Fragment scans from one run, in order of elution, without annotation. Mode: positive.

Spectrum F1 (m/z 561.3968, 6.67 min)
[
137.072 / 7
181.102 / 5
187.150 / 4
240.099 / 4
355.103 / 6
561.396 / 100
]

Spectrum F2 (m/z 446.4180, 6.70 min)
[
146.118 / 5
340.353 / 47
341.363 / 11
384.381 / 99
385.354 / 5
385.385 / 26
446.419 / 100
]

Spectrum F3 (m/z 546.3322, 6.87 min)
[
263.044 / 10
319.107 / 48
320.111 / 5
375.170 / 100
376.173 / 17
393.189 / 4
431.234 / 21
432.235 / 10
487.299 / 4
]

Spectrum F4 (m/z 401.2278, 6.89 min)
[
102.094 / 5
115.963 / 4
126.958 / 4
129.023 / 12
130.042 / 6
131.978 / 4
135.974 / 4
139.004 / 7
142.987 / 4
165.059 / 4
172.954 / 5
179.062 / 5
185.078 / 5
190.960 / 6
231.025 / 5
242.245 / 5
246.988 / 6
249.909 / 4
253.114 / 7
253.142 / 22
274.914 / 4
281.179 / 12
286.935 / 5
295.953 / 5
299.990 / 5
304.972 / 5
314.941 / 6
317.208 / 6
329.966 / 5
340.353 / 8
396.941 / 5
397.960 / 6
399.306 / 8
401.227 / 100
]

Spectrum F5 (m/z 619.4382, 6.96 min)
[
204.976 / 4
289.945 / 7
331.953 / 8
351.959 / 7
353.955 / 5
393.970 / 23
413.976 / 10
415.969 / 11
455.984 / 20
457.982 / 5
475.993 / 21
477.989 / 33
540.007 / 100
541.006 / 6
558.016 / 27
619.438 / 73
]

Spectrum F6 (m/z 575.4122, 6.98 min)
[
101.062 / 1
129.103 / 1
132.102 / 1
136.062 / 1
137.070 / 1
147.119 / 1
165.096 / 1
203.117 / 1
203.145 / 1
204.164 / 1
205.083 / 1
209.120 / 1
219.147 / 1
219.176 / 7
221.165 / 1
231.910 / 1
274.274 / 1
300.290 / 12
301.300 / 1
307.246 / 1
318.291 / 1
341.084 / 1
378.082 / 1
393.221 / 1
405.918 / 1
421.656 / 1
425.289 / 1
446.707 / 1
462.303 / 1
573.520 / 1
575.412 / 100
]

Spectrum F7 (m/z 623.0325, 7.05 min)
[
125.995 / 5
168.007 / 5
269.935 / 6
287.947 / 6
289.944 / 11
291.939 / 6
329.954 / 5
331.954 / 13
333.945 / 4
351.958 / 9
353.955 / 5
373.962 / 4
393.969 / 23
413.975 / 14
415.973 / 13
455.987 / 24
457.982 / 7
475.992 / 24
477.988 / 38
478.989 / 6
494.004 / 4
507.266 / 5
540.006 / 100
541.009 / 14
558.016 / 34
559.021 / 6
623.032 / 96
]

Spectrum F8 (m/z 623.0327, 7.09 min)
[
269.936 / 6
274.936 / 4
287.946 / 5
289.942 / 7
290.926 / 5
291.937 / 5
292.921 / 5
329.954 / 6
331.953 / 17
333.949 / 5
351.958 / 10
353.957 / 6
373.964 / 4
393.968 / 27
395.967 / 4
413.976 / 14
415.970 / 17
455.986 / 22
457.981 / 8
475.993 / 29
477.987 / 43
478.988 / 5
540.006 / 100
541.008 / 15
558.016 / 34
559.016 / 5
623.031 / 80
]

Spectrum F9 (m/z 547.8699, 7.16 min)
[
102.059 / 58
133.104 / 9
185.165 / 27
186.151 / 40
197.128 / 9
199.182 / 51
200.185 / 11
201.123 / 47
209.188 / 14
213.161 / 17
215.105 / 33
226.216 / 86
227.178 / 52
227.220 / 12
229.114 / 24
253.228 / 11
267.242 / 11
299.228 / 13
326.242 / 16
328.185 / 100
328.245 / 39
329.188 / 26
338.232 / 12
342.201 / 13
343.205 / 9
356.241 / 85
357.243 / 21
413.273 / 17
414.261 / 22
441.267 / 26
442.274 / 10
455.289 / 18
469.328 / 12
513.328 / 31
514.331 / 10
526.373 / 10
]

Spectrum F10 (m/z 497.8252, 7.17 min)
[
102.061 / 16
143.115 / 9
170.124 / 10
181.159 / 20
183.112 / 20
185.167 / 24
198.182 / 11
199.182 / 91
200.180 / 9
201.124 / 64
213.158 / 12
214.158 / 9
227.178 / 100
228.174 / 14
229.117 / 31
245.186 / 26
246.186 / 13
267.232 / 10
282.202 / 18
283.202 / 10
285.143 / 9
295.239 / 19
296.196 / 11
300.193 / 9
310.200 / 42
311.201 / 17
326.245 / 14
328.186 / 50
329.189 / 16
342.197 / 34
395.260 / 15
413.300 / 10
423.276 / 9
441.264 / 14
441.300 / 14
442.282 / 15
]

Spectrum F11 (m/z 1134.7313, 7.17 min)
[
200.183 / 2
243.131 / 3
245.187 / 3
262.151 / 2
295.089 / 3
306.106 / 3
356.241 / 6
357.244 / 6
391.263 / 5
414.257 / 5
441.288 / 4
454.253 / 6
463.245 / 5
469.334 / 8
470.326 / 4
508.270 / 3
525.099 / 2
565.519 / 3
583.421 / 4
666.415 / 3
675.383 / 2
746.519 / 4
779.497 / 11
780.496 / 6
818.488 / 17
819.505 / 6
820.507 / 6
821.480 / 2
951.529 / 4
973.365 / 2
1038.598 / 3
1054.542 / 2
1054.609 / 3
1063.674 / 4
1099.559 / 3
1134.734 / 100
]

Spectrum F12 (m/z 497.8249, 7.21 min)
[
102.058 / 33
130.053 / 14
132.106 / 9
181.160 / 65
183.114 / 25
185.167 / 29
198.184 / 21
199.180 / 96
201.125 / 73
202.124 / 13
215.107 / 11
227.176 / 100
228.182 / 11
229.119 / 49
245.185 / 19
267.247 / 11
282.203 / 22
283.206 / 14
295.235 / 14
296.195 / 11
300.214 / 11
310.199 / 43
311.202 / 18
313.138 / 10
326.244 / 9
328.189 / 49
328.207 / 39
329.191 / 20
342.201 / 28
360.211 / 13
377.277 / 10
395.262 / 12
395.286 / 11
423.286 / 18
441.271 / 34
442.268 / 11
]

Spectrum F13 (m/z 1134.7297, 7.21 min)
[
199.179 / 3
328.184 / 2
339.230 / 2
356.241 / 4
391.255 / 2
441.261 / 4
463.254 / 4
469.326 / 5
470.329 / 4
471.326 / 2
555.346 / 2
582.402 / 2
583.416 / 2
675.459 / 2
682.482 / 2
707.428 / 2
708.411 / 2
720.519 / 2
725.432 / 2
746.504 / 2
777.519 / 2
779.483 / 20
780.495 / 7
781.312 / 2
781.494 / 3
818.493 / 15
819.427 / 2
819.501 / 13
950.528 / 2
951.531 / 2
1016.636 / 2
1062.670 / 5
1116.711 / 3
1117.750 / 2
1132.708 / 8
1134.732 / 100
]

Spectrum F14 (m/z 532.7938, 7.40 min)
[
132.103 / 9
195.167 / 6
228.233 / 100
229.232 / 29
230.240 / 5
245.187 / 8
296.213 / 5
324.217 / 5
384.112 / 5
467.194 / 4
483.210 / 8
485.194 / 5
497.191 / 5
530.398 / 37
532.797 / 7
]

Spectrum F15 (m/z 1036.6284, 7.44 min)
[
227.175 / 5
328.185 / 4
360.210 / 6
441.273 / 4
459.277 / 4
554.347 / 4
679.422 / 8
680.427 / 5
685.448 / 12
703.409 / 6
1031.647 / 54
1032.651 / 100
1033.654 / 35
1034.651 / 13
]

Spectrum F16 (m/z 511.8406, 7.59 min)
[
102.059 / 14
130.051 / 10
183.114 / 11
185.164 / 16
191.181 / 10
199.180 / 74
200.182 / 12
201.124 / 59
209.190 / 33
213.159 / 14
215.103 / 16
226.216 / 15
227.175 / 100
228.176 / 13
229.119 / 35
243.133 / 10
245.185 / 26
283.199 / 8
295.234 / 7
310.236 / 18
326.242 / 9
328.185 / 46
328.246 / 9
329.192 / 10
338.229 / 51
339.231 / 8
342.201 / 32
356.242 / 34
360.214 / 11
395.264 / 13
441.268 / 36
441.332 / 7
442.271 / 8
451.312 / 14
455.287 / 7
469.324 / 15
]

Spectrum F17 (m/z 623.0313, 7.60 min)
[
125.995 / 4
289.942 / 5
291.933 / 4
331.952 / 12
333.949 / 5
351.958 / 6
352.946 / 5
373.963 / 4
393.968 / 25
395.964 / 4
413.977 / 11
415.973 / 14
455.986 / 23
457.980 / 7
475.991 / 20
477.988 / 39
540.005 / 100
541.012 / 9
558.016 / 37
559.022 / 4
623.030 / 95
]

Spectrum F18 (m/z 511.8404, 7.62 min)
[
102.059 / 16
109.105 / 8
130.053 / 18
132.103 / 9
183.114 / 10
185.165 / 17
191.179 / 10
199.181 / 98
200.184 / 15
201.123 / 82
209.190 / 34
213.161 / 21
215.102 / 20
226.216 / 14
227.175 / 100
228.177 / 14
229.118 / 42
243.134 / 9
245.186 / 28
267.244 / 8
269.185 / 11
295.234 / 9
296.194 / 14
310.236 / 16
328.185 / 64
329.189 / 10
338.229 / 47
339.235 / 9
342.203 / 37
356.240 / 36
360.214 / 13
395.262 / 17
441.268 / 41
441.334 / 8
451.314 / 12
469.323 / 15
]

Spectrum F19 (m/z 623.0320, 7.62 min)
[
287.950 / 5
289.941 / 8
290.926 / 7
291.937 / 7
311.946 / 4
331.951 / 14
333.947 / 6
351.958 / 7
352.942 / 5
353.957 / 6
373.963 / 4
391.976 / 4
393.969 / 24
395.965 / 7
413.975 / 17
415.970 / 13
455.985 / 19
457.982 / 6
475.992 / 22
477.988 / 41
478.986 / 6
540.006 / 95
541.009 / 12
558.015 / 41
559.020 / 4
623.031 / 100
]

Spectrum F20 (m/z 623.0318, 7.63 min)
[
204.973 / 6
247.930 / 5
269.936 / 5
287.947 / 6
289.943 / 9
290.924 / 6
291.937 / 6
329.957 / 4
331.952 / 15
333.949 / 4
351.959 / 11
353.953 / 8
373.963 / 6
393.968 / 29
395.968 / 4
411.980 / 5
413.976 / 20
415.972 / 17
455.986 / 21
457.982 / 6
475.993 / 27
477.987 / 38
478.992 / 6
540.006 / 100
541.009 / 13
558.015 / 38
559.017 / 5
623.031 / 83
]

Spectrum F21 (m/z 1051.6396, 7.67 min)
[
130.054 / 8
227.178 / 12
300.194 / 5
311.195 / 5
338.232 / 9
356.240 / 7
396.252 / 4
441.267 / 16
451.307 / 5
455.282 / 5
459.224 / 4
459.280 / 6
460.275 / 5
469.324 / 15
509.197 / 4
554.357 / 14
582.411 / 5
614.385 / 7
667.449 / 6
681.467 / 4
685.444 / 25
686.451 / 20
703.408 / 6
1004.651 / 5
1008.669 / 4
1022.674 / 24
1023.680 / 15
1024.704 / 8
1042.585 / 5
1044.672 / 10
1046.431 / 6
1046.667 / 95
1047.672 / 100
1048.662 / 27
1049.615 / 7
1049.687 / 9
]

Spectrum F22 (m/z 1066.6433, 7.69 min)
[
185.171 / 8
200.196 / 8
201.124 / 10
227.176 / 23
229.119 / 9
326.239 / 7
338.225 / 7
342.197 / 7
395.261 / 5
441.265 / 9
451.329 / 5
455.298 / 5
469.202 / 6
469.314 / 8
470.327 / 6
508.355 / 6
554.359 / 6
684.454 / 6
685.446 / 23
724.472 / 5
750.473 / 5
909.607 / 6
1004.676 / 7
1022.673 / 17
1023.680 / 8
1044.659 / 7
1045.658 / 10
1045.717 / 6
1048.616 / 14
1049.654 / 8
1061.650 / 7
1062.645 / 13
1062.703 / 8
1063.644 / 11
1063.698 / 5
1066.647 / 100
]

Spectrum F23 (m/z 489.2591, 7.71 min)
[
133.105 / 10
142.086 / 4
210.190 / 5
285.107 / 4
331.210 / 4
341.172 / 20
353.160 / 4
489.260 / 100
]

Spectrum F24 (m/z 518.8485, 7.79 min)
[
102.059 / 18
130.051 / 14
132.104 / 9
135.119 / 7
170.119 / 7
183.113 / 13
185.165 / 21
199.180 / 78
200.183 / 9
201.124 / 67
202.126 / 10
205.196 / 13
213.160 / 17
215.103 / 14
223.206 / 22
227.175 / 100
228.178 / 15
229.117 / 33
240.229 / 12
243.131 / 7
245.185 / 24
296.195 / 8
324.250 / 15
326.243 / 11
328.184 / 54
329.193 / 9
342.200 / 30
342.265 / 7
352.247 / 44
353.246 / 10
360.209 / 9
370.256 / 31
395.262 / 14
441.268 / 27
465.326 / 8
483.340 / 15
]

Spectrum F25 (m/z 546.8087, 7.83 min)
[
102.058 / 20
107.091 / 19
131.085 / 17
132.101 / 32
133.103 / 100
134.108 / 34
135.118 / 37
137.137 / 18
143.075 / 18
153.092 / 41
199.140 / 17
199.183 / 36
201.103 / 17
205.190 / 23
222.114 / 21
231.155 / 34
241.106 / 20
245.193 / 17
305.107 / 20
338.155 / 19
353.252 / 17
401.175 / 23
418.123 / 29
425.195 / 18
427.188 / 35
465.204 / 18
483.220 / 61
485.219 / 23
497.176 / 27
499.192 / 21
508.223 / 17
509.200 / 23
511.210 / 35
513.197 / 19
526.234 / 21
546.803 / 28
]

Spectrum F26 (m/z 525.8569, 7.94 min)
[
99.082 / 10
102.060 / 13
123.122 / 10
130.050 / 26
133.104 / 49
135.121 / 12
147.080 / 10
199.183 / 81
201.124 / 69
201.187 / 10
205.200 / 12
223.205 / 23
225.219 / 11
227.177 / 100
228.171 / 14
229.120 / 26
240.228 / 19
243.131 / 21
245.181 / 20
267.255 / 14
283.196 / 18
296.199 / 10
311.198 / 10
324.247 / 17
340.255 / 11
342.201 / 53
352.248 / 39
360.215 / 10
370.252 / 23
427.284 / 10
428.301 / 10
455.279 / 24
465.330 / 13
469.324 / 10
483.338 / 27
523.468 / 64
]

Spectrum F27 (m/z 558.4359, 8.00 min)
[
256.262 / 100
257.265 / 17
558.436 / 29
]

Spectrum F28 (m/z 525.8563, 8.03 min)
[
102.059 / 20
109.106 / 7
121.106 / 8
130.055 / 14
133.104 / 100
147.080 / 12
149.102 / 10
153.094 / 12
171.105 / 11
183.113 / 18
185.164 / 15
199.181 / 73
200.172 / 9
200.184 / 9
201.124 / 50
213.159 / 9
215.104 / 17
219.210 / 16
227.175 / 71
229.116 / 35
237.218 / 14
245.190 / 17
254.245 / 14
295.241 / 9
296.194 / 9
328.185 / 46
338.267 / 12
342.205 / 20
356.274 / 8
366.259 / 35
384.273 / 18
395.264 / 11
441.268 / 27
455.278 / 8
497.356 / 16
523.475 / 23
]

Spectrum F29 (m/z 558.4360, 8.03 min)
[
256.262 / 100
257.266 / 17
558.435 / 36
]

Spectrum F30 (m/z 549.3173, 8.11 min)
[
95.090 / 1
97.076 / 1
109.101 / 2
147.069 / 1
151.967 / 1
153.057 / 2
166.013 / 2
189.163 / 1
199.172 / 2
199.971 / 1
256.074 / 1
298.343 / 1
307.152 / 1
315.150 / 4
316.157 / 1
326.138 / 1
340.143 / 1
346.174 / 1
351.269 / 1
379.110 / 1
382.169 / 1
401.230 / 11
402.233 / 4
409.320 / 1
447.272 / 1
532.818 / 1
549.318 / 100
]

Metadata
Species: Bacillus subtilis
MS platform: maXis
Strain: EA-CB0015
Genotype: morphotype T
Study: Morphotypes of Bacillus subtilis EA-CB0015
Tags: Bacillus subtilis, Morphotype B. subtilis
